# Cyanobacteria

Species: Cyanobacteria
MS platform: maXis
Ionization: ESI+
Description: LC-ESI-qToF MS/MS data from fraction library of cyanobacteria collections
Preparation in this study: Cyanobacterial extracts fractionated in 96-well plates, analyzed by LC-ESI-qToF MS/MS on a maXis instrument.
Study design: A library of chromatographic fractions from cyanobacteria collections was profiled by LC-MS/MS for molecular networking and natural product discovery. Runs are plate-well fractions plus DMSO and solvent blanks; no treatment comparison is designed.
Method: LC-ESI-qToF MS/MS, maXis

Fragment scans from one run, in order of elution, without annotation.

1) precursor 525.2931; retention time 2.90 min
[525.288, 100] [405.485, 7] [452.758, 7] [325.164, 6] [441.166, 6] [273.956, 6] [341.118, 6] [101.005, 6] [215.074, 6] [280.921, 6]
[409.080, 5] [437.220, 5] [335.987, 5] [169.101, 5] [259.980, 5] [434.880, 5] [255.160, 5] [433.051, 5]

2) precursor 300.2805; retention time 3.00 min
[300.276, 100] [263.734, 7] [275.203, 6] [140.143, 6] [197.979, 6] [123.118, 5] [141.152, 5] [209.150, 5] [227.187, 5] [178.105, 4]
[291.058, 4] [216.108, 4] [298.348, 4] [219.097, 4] [246.164, 4] [145.059, 4] [171.126, 4] [257.243, 4]

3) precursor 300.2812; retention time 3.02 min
[300.278, 100] [140.143, 6] [263.731, 4] [275.252, 2] [275.194, 2] [140.090, 2] [235.162, 1] [138.835, 1] [141.990, 1] [190.037, 1]
[294.027, 1] [173.142, 1] [213.126, 1] [264.240, 1] [282.080, 1] [260.247, 1] [221.076, 1] [179.966, 1]

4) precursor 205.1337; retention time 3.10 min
[205.132, 100] [178.121, 49] [179.123, 7] [196.136, 3] [180.983, 2] [145.126, 2] [145.933, 2] [148.095, 2] [169.091, 2] [125.034, 2]
[202.009, 2] [185.968, 2] [184.970, 1] [48.025, 1] [115.966, 1] [182.943, 1] [139.979, 1] [162.977, 1]

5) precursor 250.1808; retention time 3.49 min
[250.178, 100] [109.098, 5] [187.930, 4] [197.104, 4] [163.984, 4] [191.086, 4] [99.045, 4] [193.114, 4] [196.170, 4] [248.129, 4]
[182.935, 4] [205.121, 4] [216.960, 4] [153.058, 4] [208.947, 4] [224.960, 4] [227.193, 4] [92.990, 3]

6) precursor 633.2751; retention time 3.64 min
[622.278, 100] [621.783, 66] [622.778, 48] [621.275, 42] [623.279, 37] [493.780, 29] [230.006, 18] [607.289, 16] [140.106, 16] [611.772, 16]
[623.778, 16] [607.777, 14] [436.249, 13] [228.008, 12] [629.301, 11] [521.125, 11] [224.100, 11] [359.187, 10]

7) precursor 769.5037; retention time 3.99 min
[769.494, 100] [438.335, 16] [767.418, 10] [636.949, 8] [530.188, 7] [594.861, 7] [245.132, 7] [454.800, 7] [470.245, 7] [763.995, 7]
[169.135, 6] [329.233, 6] [678.830, 6] [450.305, 6] [113.074, 6] [132.988, 6] [594.434, 6] [400.248, 6]

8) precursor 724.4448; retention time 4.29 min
[437.193, 100] [438.195, 19] [439.202, 16] [383.882, 10] [615.814, 9] [342.211, 8] [353.274, 8] [226.968, 7] [109.107, 7] [523.832, 7]
[379.213, 7] [525.181, 7] [128.956, 7] [177.047, 6] [435.229, 6] [721.328, 6] [311.026, 6] [516.185, 6]

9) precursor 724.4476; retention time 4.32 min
[437.192, 100] [438.191, 30] [439.197, 14] [437.251, 8] [378.903, 6] [195.063, 6] [310.240, 6] [529.074, 5] [621.839, 5] [220.936, 5]
[243.132, 5] [135.048, 5] [664.700, 5] [455.209, 5] [273.182, 5] [335.823, 5] [550.726, 5] [484.749, 5]

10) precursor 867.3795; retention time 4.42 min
[453.166, 100] [454.171, 24] [455.170, 17] [243.169, 11] [641.367, 7] [629.277, 7] [127.042, 6] [814.667, 6] [201.032, 6] [793.699, 6]
[457.168, 5] [609.002, 5] [242.927, 5] [594.283, 5] [813.798, 5] [629.351, 5] [559.082, 5] [532.734, 5]

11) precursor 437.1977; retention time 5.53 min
[437.195, 100] [354.165, 9] [372.284, 9] [376.905, 9] [135.080, 9] [403.324, 8] [99.053, 8] [122.054, 8] [369.149, 8] [360.153, 7]
[397.212, 7] [416.318, 7] [286.951, 7] [297.975, 7] [300.861, 7] [393.145, 7] [401.244, 7] [191.064, 7]

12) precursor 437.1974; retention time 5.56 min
[437.193, 100] [357.150, 10] [116.984, 8] [345.219, 8] [247.036, 7] [292.119, 7] [287.117, 7] [401.221, 7] [435.117, 7] [323.176, 7]
[325.265, 7] [360.672, 7] [293.871, 7] [335.390, 7] [301.145, 7] [342.230, 7] [374.272, 7] [398.022, 7]

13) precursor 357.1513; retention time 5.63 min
[357.147, 100] [355.238, 10] [314.185, 10] [312.882, 8] [262.128, 8] [340.188, 7] [331.225, 7] [316.151, 7] [195.127, 6] [331.193, 6]
[333.184, 6] [333.238, 6] [258.288, 6] [336.272, 6] [101.079, 6] [147.046, 6] [246.932, 6] [354.259, 6]

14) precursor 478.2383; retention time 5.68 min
[478.232, 100] [423.174, 15] [146.116, 13] [363.219, 11] [311.121, 11] [393.148, 11] [475.212, 11] [347.685, 10] [397.037, 10] [322.953, 10]
[369.772, 10] [475.258, 10] [410.837, 10] [433.157, 10] [230.193, 9] [293.143, 9] [331.102, 9] [415.887, 9]

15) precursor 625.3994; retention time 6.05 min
[625.393, 100] [455.812, 6] [543.682, 6] [259.108, 6] [534.247, 6] [298.288, 5] [482.403, 5] [175.151, 5] [226.961, 5] [489.286, 5]
[507.306, 5] [359.938, 5] [556.153, 5] [492.134, 5] [593.682, 5] [357.909, 5] [415.023, 5] [347.173, 5]

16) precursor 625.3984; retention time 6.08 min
[625.393, 100] [109.101, 5] [305.982, 4] [186.914, 4] [373.191, 4] [171.066, 3] [351.933, 3] [623.337, 3] [287.974, 3] [226.944, 3]
[563.381, 3] [565.807, 3] [493.124, 3] [454.543, 2]

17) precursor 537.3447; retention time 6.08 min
[537.340, 100] [460.268, 5] [138.980, 5] [173.026, 4] [199.097, 4] [369.138, 4] [272.160, 4] [246.133, 4] [500.310, 4] [204.105, 4]
[251.078, 4] [430.145, 4] [147.080, 4] [467.818, 4] [376.262, 4] [381.200, 4] [466.996, 4] [61.942, 4]

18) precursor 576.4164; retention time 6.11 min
[576.411, 100] [559.371, 43] [277.216, 37] [233.187, 31] [314.276, 27] [133.089, 20] [514.860, 20] [183.104, 20] [471.380, 19] [507.005, 19]
[313.274, 19] [165.092, 19] [447.256, 19] [285.103, 18] [360.096, 18] [542.294, 18] [207.064, 17] [318.810, 17]

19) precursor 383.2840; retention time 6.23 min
[271.153, 100] [165.091, 19] [272.159, 16] [133.087, 15] [183.104, 9] [121.066, 6] [330.150, 6] [234.065, 5] [273.158, 5] [381.176, 5]
[147.079, 4] [166.096, 4] [145.047, 4] [178.114, 4] [287.963, 4] [148.080, 4] [136.083, 4] [113.128, 4]

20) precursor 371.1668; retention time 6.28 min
[371.165, 100] [99.990, 12] [327.198, 11] [319.857, 11] [328.203, 10] [358.049, 9] [337.269, 8] [101.003, 8] [308.830, 8] [329.189, 8]
[369.379, 8] [186.030, 8] [282.277, 8] [329.746, 8] [355.913, 7] [127.038, 7] [281.242, 7] [207.773, 7]

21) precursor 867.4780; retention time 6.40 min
[867.472, 100] [865.453, 22] [581.263, 19] [833.470, 14] [192.950, 13] [710.383, 11] [371.165, 10] [247.118, 10] [277.087, 10] [615.378, 10]
[705.340, 10] [311.928, 9] [315.104, 9] [563.266, 9] [156.039, 8] [815.460, 8] [282.986, 8] [362.123, 8]

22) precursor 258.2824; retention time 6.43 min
[258.279, 100] [256.300, 39] [256.261, 15] [240.272, 8] [133.098, 7] [159.897, 7] [216.919, 7] [148.088, 6] [163.152, 6] [211.192, 5]
[161.135, 5] [95.014, 5] [179.967, 5] [216.858, 5] [232.928, 5] [234.943, 4]

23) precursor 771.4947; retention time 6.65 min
[771.485, 100] [145.105, 8] [610.817, 8] [728.645, 8] [725.430, 7] [545.350, 7] [625.434, 7] [174.943, 7] [253.171, 7] [285.961, 7]
[357.124, 7] [229.123, 7] [240.110, 6] [313.267, 6] [442.317, 6] [279.126, 6] [511.678, 6] [769.479, 6]

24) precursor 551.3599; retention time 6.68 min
[551.354, 100] [271.245, 11] [271.150, 10] [199.098, 9] [119.845, 9] [470.991, 9] [188.979, 8] [301.148, 8] [535.259, 8] [506.266, 8]
[372.176, 8] [424.245, 7] [109.026, 7] [287.143, 7] [549.343, 5]

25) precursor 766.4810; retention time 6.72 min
[766.471, 100] [751.333, 8] [162.962, 7] [199.033, 7] [367.019, 6] [667.973, 6] [313.266, 6] [738.484, 6] [633.292, 6] [671.357, 6]
[603.361, 6] [371.225, 6] [258.125, 6] [738.741, 6] [752.070, 6] [257.132, 6] [565.499, 6] [353.102, 5]

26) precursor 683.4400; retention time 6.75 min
[683.434, 100] [313.275, 2] [167.091, 2] [325.171, 2] [145.138, 2] [443.250, 2] [554.122, 2] [203.123, 1] [226.950, 1] [341.265, 1]
[475.325, 1] [158.962, 1] [288.923, 1] [271.153, 1] [409.926, 1] [680.469, 1] [232.910, 1] [243.138, 1]

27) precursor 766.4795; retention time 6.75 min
[766.472, 100] [734.466, 8] [670.421, 6] [319.042, 5] [689.241, 5] [763.420, 5] [738.473, 5] [279.126, 5] [669.419, 5] [729.578, 5]
[387.169, 4] [186.085, 4] [221.126, 4] [471.316, 4] [552.399, 4] [593.406, 4] [623.417, 4] [718.439, 4]

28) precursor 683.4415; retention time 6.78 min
[683.433, 100] [199.103, 3] [272.167, 2] [313.278, 2] [353.285, 2] [578.867, 2] [600.319, 2] [681.835, 2] [253.155, 2] [444.206, 2]
[201.108, 2] [185.079, 2] [319.155, 2] [341.195, 2] [405.225, 2] [497.302, 2] [386.186, 2] [387.811, 2]

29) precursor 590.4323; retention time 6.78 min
[590.431, 100] [247.199, 84] [573.396, 63] [291.228, 61] [375.195, 58] [194.133, 50] [313.263, 42] [317.245, 39] [587.379, 39] [359.206, 38]
[546.991, 37] [370.861, 35] [121.064, 33] [314.200, 33] [478.868, 33] [171.061, 32] [372.868, 32] [462.876, 31]

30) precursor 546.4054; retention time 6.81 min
[546.400, 100] [529.368, 61] [403.239, 54] [121.062, 39] [178.113, 38] [430.206, 27] [247.204, 25] [257.218, 25] [486.709, 23] [526.285, 23]
[245.200, 22] [383.122, 22] [216.091, 21] [412.909, 21] [544.169, 21] [287.109, 20] [209.123, 20] [287.143, 20]

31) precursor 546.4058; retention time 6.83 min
[546.400, 100] [530.373, 75] [529.377, 67] [247.200, 60] [465.250, 48] [121.077, 39] [393.074, 39] [403.237, 39] [348.187, 36] [65.005, 35]
[291.237, 33] [416.204, 32] [186.096, 31] [199.115, 30] [297.172, 30] [191.147, 30] [335.270, 30] [520.249, 30]

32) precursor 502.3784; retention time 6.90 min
[485.348, 100] [359.206, 61] [502.372, 42] [490.758, 41] [190.990, 36] [334.006, 34] [486.343, 34] [177.130, 32] [479.222, 32] [434.465, 31]
[440.159, 30] [129.054, 28] [148.083, 28] [173.134, 28] [275.120, 28] [382.278, 28] [253.152, 28] [277.920, 28]

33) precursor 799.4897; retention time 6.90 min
[799.484, 100] [226.839, 11] [728.719, 10] [246.064, 9] [796.584, 8] [653.608, 8] [723.892, 8] [270.184, 8] [242.918, 8] [294.150, 8]
[688.432, 8] [243.020, 7] [710.158, 7] [730.483, 7] [405.157, 7] [213.129, 7] [266.188, 7] [795.517, 7]

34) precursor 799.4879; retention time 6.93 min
[799.481, 100] [226.948, 10] [643.515, 10] [161.105, 9] [278.106, 8] [197.084, 8] [346.262, 8] [201.164, 8] [507.319, 8] [535.293, 8]
[718.551, 8] [507.239, 7] [580.699, 7] [369.149, 7] [563.376, 7] [422.141, 7] [459.286, 7] [797.350, 7]

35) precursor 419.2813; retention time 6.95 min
[419.278, 100] [123.970, 3] [323.118, 3] [142.064, 3] [199.093, 3] [335.091, 3] [200.104, 3] [231.057, 3] [127.038, 3] [296.873, 3]
[342.859, 3] [90.976, 2] [293.134, 2] [417.273, 2]

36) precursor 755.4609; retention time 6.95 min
[755.455, 100] [753.497, 11] [286.082, 6] [119.088, 6] [339.231, 6] [419.186, 6] [364.324, 6] [158.957, 5] [288.934, 5] [185.133, 5]
[230.928, 5] [132.069, 5] [159.102, 5] [433.242, 5] [171.113, 5] [361.178, 5] [524.935, 5] [553.373, 5]

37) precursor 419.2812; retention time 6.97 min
[419.277, 100] [151.075, 1] [206.089, 1] [383.208, 1] [416.204, 1] [416.315, 1] [179.071, 1] [173.136, 1] [289.153, 1] [417.712, 1]
[278.993, 1] [282.146, 1] [306.184, 1] [337.232, 1] [127.143, 1] [201.099, 1] [264.121, 1] [327.746, 1]

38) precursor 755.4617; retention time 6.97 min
[755.452, 100] [419.185, 4] [122.113, 4] [213.114, 4] [568.025, 4] [200.955, 4] [691.735, 4] [185.073, 3] [360.165, 3] [677.741, 3]
[497.309, 3] [705.132, 3] [183.113, 3] [229.141, 3] [313.274, 3] [550.221, 3] [625.348, 3] [219.094, 3]

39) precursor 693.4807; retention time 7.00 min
[693.473, 100] [424.899, 14] [691.381, 10] [451.350, 8] [87.044, 7] [226.951, 7] [213.120, 6] [214.124, 6] [313.281, 6] [589.300, 6]
[465.246, 6] [325.232, 5] [455.718, 5] [238.127, 5] [459.217, 5] [664.273, 5] [691.434, 5] [357.152, 5]

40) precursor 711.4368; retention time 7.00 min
[226.948, 100] [243.945, 82] [375.267, 67] [219.126, 56] [257.125, 54] [307.225, 54] [588.831, 53] [237.126, 52] [708.487, 52] [319.166, 49]
[321.156, 49] [567.388, 49] [158.967, 48] [195.135, 48] [278.895, 46] [305.070, 46] [155.073, 45] [246.054, 45]

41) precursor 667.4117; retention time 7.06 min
[663.458, 100] [365.168, 80] [665.393, 75] [237.158, 72] [394.871, 71] [175.069, 66] [357.229, 66] [521.198, 65] [553.097, 65] [147.114, 63]
[485.319, 62] [119.086, 60] [227.133, 58] [505.354, 57] [508.360, 57] [629.936, 57] [316.148, 55] [189.031, 54]

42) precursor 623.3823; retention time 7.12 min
[623.377, 100] [359.723, 14] [485.130, 8] [274.131, 7] [216.931, 7] [563.346, 7] [279.053, 6] [184.073, 6] [443.019, 5] [244.916, 5]
[270.321, 5] [367.240, 5] [249.095, 5] [257.103, 5] [373.191, 5] [443.283, 5] [213.073, 5] [330.291, 5]

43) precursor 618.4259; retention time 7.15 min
[618.430, 100] [277.214, 71] [168.984, 60] [301.128, 49] [145.102, 45] [305.213, 43] [203.898, 42] [461.314, 42] [167.104, 41] [526.290, 41]
[193.117, 40] [353.233, 39] [379.201, 38] [381.258, 37] [299.072, 36] [512.771, 36] [538.312, 36] [119.084, 35]

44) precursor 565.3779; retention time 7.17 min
[565.370, 100] [199.092, 11] [563.397, 11] [362.924, 11] [562.396, 10] [324.074, 8] [358.833, 8] [463.738, 8] [479.278, 8] [466.541, 7]
[304.147, 7] [347.671, 7] [430.907, 7] [397.756, 6] [563.835, 6] [158.962, 6] [370.256, 6] [493.252, 6]

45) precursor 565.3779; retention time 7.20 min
[565.370, 100] [311.195, 13] [171.069, 12] [194.108, 8] [495.275, 8] [215.089, 7] [384.187, 7] [466.245, 7] [563.363, 7] [159.080, 7]
[494.407, 7] [127.031, 7] [143.940, 7] [185.046, 7] [408.051, 7] [470.816, 7] [498.150, 7] [548.795, 7]

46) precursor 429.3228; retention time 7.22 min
[429.318, 100] [175.093, 10] [226.957, 9] [227.959, 8] [240.060, 8] [285.094, 8] [117.107, 7] [154.060, 7] [221.849, 6] [315.236, 6]
[383.275, 6] [158.962, 6] [360.831, 6] [228.991, 5] [313.274, 5] [171.064, 5] [313.206, 5] [369.139, 5]

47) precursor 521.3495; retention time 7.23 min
[521.346, 100] [275.052, 9] [186.090, 9] [265.138, 9] [469.745, 8] [351.075, 8] [366.132, 8] [465.218, 8] [155.075, 7] [348.994, 7]
[142.064, 7] [215.083, 7] [270.316, 7] [276.943, 7] [387.158, 7] [519.360, 7] [214.118, 6] [277.142, 6]

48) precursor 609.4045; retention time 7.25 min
[609.397, 100] [263.126, 14] [607.385, 12] [185.125, 8] [189.081, 8] [357.086, 8] [542.871, 7] [271.187, 7] [590.419, 7] [366.308, 7]
[160.078, 6] [289.127, 6] [607.516, 6] [264.937, 6] [264.127, 6] [336.930, 6] [519.233, 6] [607.344, 6]

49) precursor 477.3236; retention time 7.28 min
[477.320, 100] [366.301, 15] [199.093, 9] [215.077, 8] [337.193, 8] [350.184, 8] [475.807, 8] [401.280, 7] [475.274, 7] [172.862, 7]
[208.172, 7] [144.935, 6] [379.302, 6] [429.835, 6] [474.352, 6] [424.209, 6] [475.330, 6] [367.305, 4]

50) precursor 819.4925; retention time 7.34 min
[819.483, 100] [817.477, 25] [455.185, 19] [731.398, 17] [815.448, 16] [710.713, 12] [816.455, 12] [693.280, 11] [593.366, 11] [650.060, 10]
[395.171, 10] [291.109, 10] [135.088, 9] [475.331, 9] [509.271, 9] [259.095, 9] [339.216, 9] [479.199, 9]

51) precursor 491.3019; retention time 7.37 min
[491.297, 100] [262.074, 4] [288.924, 4] [130.073, 3] [315.659, 3] [329.680, 3] [185.141, 3] [488.367, 3] [139.081, 3] [403.120, 3]
[159.000, 3] [278.226, 3] [313.890, 3] [421.226, 3] [442.191, 3] [488.330, 3] [408.260, 3] [282.903, 3]

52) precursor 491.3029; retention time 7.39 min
[488.361, 100] [313.206, 87] [194.058, 81] [200.955, 74] [315.104, 70] [296.102, 69] [331.990, 69] [483.251, 67] [213.105, 66] [416.204, 66]
[489.298, 64] [339.125, 63] [356.664, 63] [368.293, 63] [382.296, 63] [475.337, 63] [115.037, 61] [218.932, 61]

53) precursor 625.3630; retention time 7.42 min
[625.355, 100] [623.383, 30] [349.172, 12] [492.875, 12] [373.187, 11] [467.361, 11] [568.778, 11] [317.110, 11] [589.372, 11] [570.339, 10]
[177.126, 9] [394.902, 9] [525.034, 9] [428.865, 9] [367.178, 9] [497.299, 9] [193.094, 8] [359.300, 8]

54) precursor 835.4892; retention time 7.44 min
[835.477, 100] [833.461, 42] [619.346, 12] [831.456, 6] [592.294, 6] [413.175, 6] [553.260, 5] [185.040, 5] [551.279, 5] [301.087, 5]
[315.106, 5] [747.395, 5] [677.348, 5] [226.954, 4] [832.468, 4] [706.390, 4] [579.307, 4] [637.357, 4]

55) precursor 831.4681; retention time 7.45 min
[619.353, 100] [675.369, 98] [831.459, 94] [355.137, 83] [455.183, 80] [637.324, 78] [580.322, 76] [579.315, 74] [397.178, 70] [315.107, 67]
[481.240, 67] [507.180, 67] [729.365, 67] [513.229, 66] [691.398, 66] [729.425, 66] [660.333, 65] [415.163, 63]

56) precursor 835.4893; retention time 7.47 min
[835.480, 100] [833.465, 19] [677.344, 6] [747.400, 4] [789.437, 4] [397.185, 4] [745.368, 4] [413.172, 4] [596.315, 3] [705.375, 3]
[637.308, 3] [226.956, 3] [552.282, 3] [541.264, 3] [659.341, 3] [749.398, 3] [790.443, 3] [355.139, 3]

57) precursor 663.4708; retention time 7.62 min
[663.467, 100] [499.351, 11] [489.366, 10] [463.237, 9] [226.965, 8] [265.134, 8] [157.103, 8] [189.130, 8] [298.994, 8] [231.219, 7]
[317.203, 7] [660.276, 7] [485.267, 7] [522.317, 7] [111.047, 7] [283.211, 7] [543.191, 7] [547.336, 7]

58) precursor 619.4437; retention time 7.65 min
[619.440, 100] [109.026, 11] [323.111, 10] [137.096, 9] [237.103, 9] [393.279, 9] [226.962, 8] [283.057, 8] [457.663, 8] [252.105, 8]
[500.310, 8] [156.094, 8] [313.272, 8] [392.301, 8] [547.318, 7] [437.320, 7]

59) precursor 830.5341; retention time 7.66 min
[817.474, 100] [677.386, 86] [579.273, 59] [557.263, 57] [705.344, 57] [226.950, 56] [661.313, 56] [678.380, 53] [637.326, 52] [397.145, 50]
[401.222, 50] [597.279, 50] [357.157, 48] [469.173, 46] [709.383, 46] [707.377, 44] [503.306, 42] [689.401, 41]

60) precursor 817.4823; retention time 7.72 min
[817.470, 100] [281.102, 12] [649.349, 12] [815.455, 12] [565.299, 11] [732.826, 11] [582.308, 11] [813.504, 11] [814.438, 11] [326.894, 10]
[673.899, 10] [325.934, 10] [423.313, 10] [602.518, 10] [729.377, 10] [773.997, 10] [313.275, 9] [357.233, 9]

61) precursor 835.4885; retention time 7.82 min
[835.482, 100] [833.464, 50] [619.279, 16] [579.311, 13] [832.452, 13] [637.317, 11] [661.317, 11] [313.273, 10] [475.335, 10] [453.193, 9]
[592.317, 9] [315.111, 9] [607.329, 8] [659.457, 8] [677.400, 8] [649.357, 8] [567.266, 7] [466.531, 7]

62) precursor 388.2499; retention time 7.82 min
[388.247, 100] [374.308, 9] [223.143, 7] [276.125, 7] [221.172, 6] [374.346, 6] [212.124, 6] [277.125, 6] [227.082, 5] [236.161, 5]
[319.198, 5] [303.214, 5] [113.133, 5] [179.061, 5] [377.972, 3]

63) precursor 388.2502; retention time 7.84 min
[388.247, 100] [194.117, 5] [262.180, 3] [374.304, 2] [250.179, 2] [276.128, 2] [236.166, 1] [122.058, 1] [335.736, 1] [222.196, 1]
[375.691, 1] [148.064, 1] [386.738, 1] [152.075, 1] [178.111, 1] [192.951, 1] [220.170, 1] [291.137, 1]

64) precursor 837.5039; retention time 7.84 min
[837.503, 100] [835.489, 39] [637.314, 22] [833.473, 15] [166.084, 13] [373.115, 13] [661.328, 13] [316.105, 12] [607.310, 12] [620.320, 12]
[244.089, 11] [497.231, 11] [732.404, 10] [302.087, 10] [413.181, 10] [437.181, 10] [649.337, 10] [619.298, 9]

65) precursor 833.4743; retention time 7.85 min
[343.142, 100] [833.467, 99] [577.226, 93] [661.320, 77] [625.314, 70] [620.306, 63] [750.416, 62] [677.383, 60] [577.301, 52] [637.314, 51]
[443.154, 47] [749.399, 46] [625.299, 46] [731.401, 45] [341.115, 43] [595.276, 43] [567.256, 42] [537.231, 41]

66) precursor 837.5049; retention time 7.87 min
[837.494, 100] [835.484, 43] [749.405, 15] [661.319, 12] [833.455, 8] [750.420, 8] [315.108, 7] [430.923, 6] [595.304, 6] [493.277, 6]
[566.886, 6] [691.399, 6] [731.407, 6] [135.078, 6] [313.269, 6] [535.286, 6] [834.469, 5] [751.413, 5]

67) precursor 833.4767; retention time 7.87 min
[661.316, 100] [226.948, 60] [749.411, 55] [731.391, 52] [750.406, 50] [637.345, 49] [455.177, 43] [185.044, 41] [819.476, 41] [467.179, 40]
[631.327, 37] [288.915, 36] [402.182, 36] [494.267, 34] [567.282, 32] [620.315, 32] [650.327, 32] [577.485, 31]

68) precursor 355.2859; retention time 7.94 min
[355.281, 100] [331.305, 22] [336.311, 17] [332.143, 10] [338.334, 10] [203.182, 9] [285.177, 9] [301.881, 9] [313.289, 9] [353.271, 9]
[278.887, 8] [307.150, 8] [122.107, 8] [353.170, 8] [287.086, 8] [100.071, 7] [137.105, 7] [279.196, 7]

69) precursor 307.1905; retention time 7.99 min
[307.189, 100] [305.164, 19] [305.249, 12] [139.112, 10] [305.212, 10] [109.103, 9] [231.864, 8] [261.189, 8] [292.235, 8] [93.080, 8]
[281.916, 8] [287.231, 7] [304.241, 7]

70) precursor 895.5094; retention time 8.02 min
[895.505, 100] [893.503, 30] [625.358, 18] [315.098, 9] [891.479, 9] [373.118, 9] [891.502, 9] [731.495, 8] [626.352, 8] [575.303, 8]
[865.496, 8] [383.181, 8] [185.044, 7] [329.117, 7] [313.275, 7] [301.093, 7] [624.394, 7] [786.818, 7]

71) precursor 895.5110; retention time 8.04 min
[895.500, 100] [893.500, 37] [665.390, 23] [666.389, 19] [624.379, 13] [226.949, 13] [892.476, 13] [807.423, 12] [861.499, 12] [625.346, 12]
[732.469, 12] [847.485, 11] [301.092, 10] [543.292, 10] [173.040, 10] [281.058, 10] [607.294, 10] [137.096, 9]

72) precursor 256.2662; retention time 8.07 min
[256.263, 100] [125.107, 4] [204.000, 4] [184.908, 4] [231.055, 4] [238.142, 4] [113.065, 4] [212.037, 4] [233.035, 4] [254.251, 4]
[239.028, 3] [189.162, 3] [128.963, 3] [144.140, 3]

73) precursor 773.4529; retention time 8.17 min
[773.443, 100] [313.273, 22] [159.077, 9] [721.198, 9] [217.069, 9] [597.702, 9] [599.416, 9] [209.149, 8] [682.837, 8] [697.404, 8]
[106.953, 8] [213.128, 8] [226.958, 8] [331.061, 8] [191.116, 8] [595.403, 8] [232.169, 7] [637.806, 7]

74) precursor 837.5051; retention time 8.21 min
[837.496, 100] [835.473, 38] [313.275, 18] [834.472, 13] [226.955, 13] [315.105, 11] [314.288, 10] [649.314, 9] [802.489, 9] [625.308, 8]
[677.377, 8] [679.403, 7] [301.098, 7] [147.118, 7] [833.475, 7] [497.837, 7] [737.392, 6] [621.283, 6]
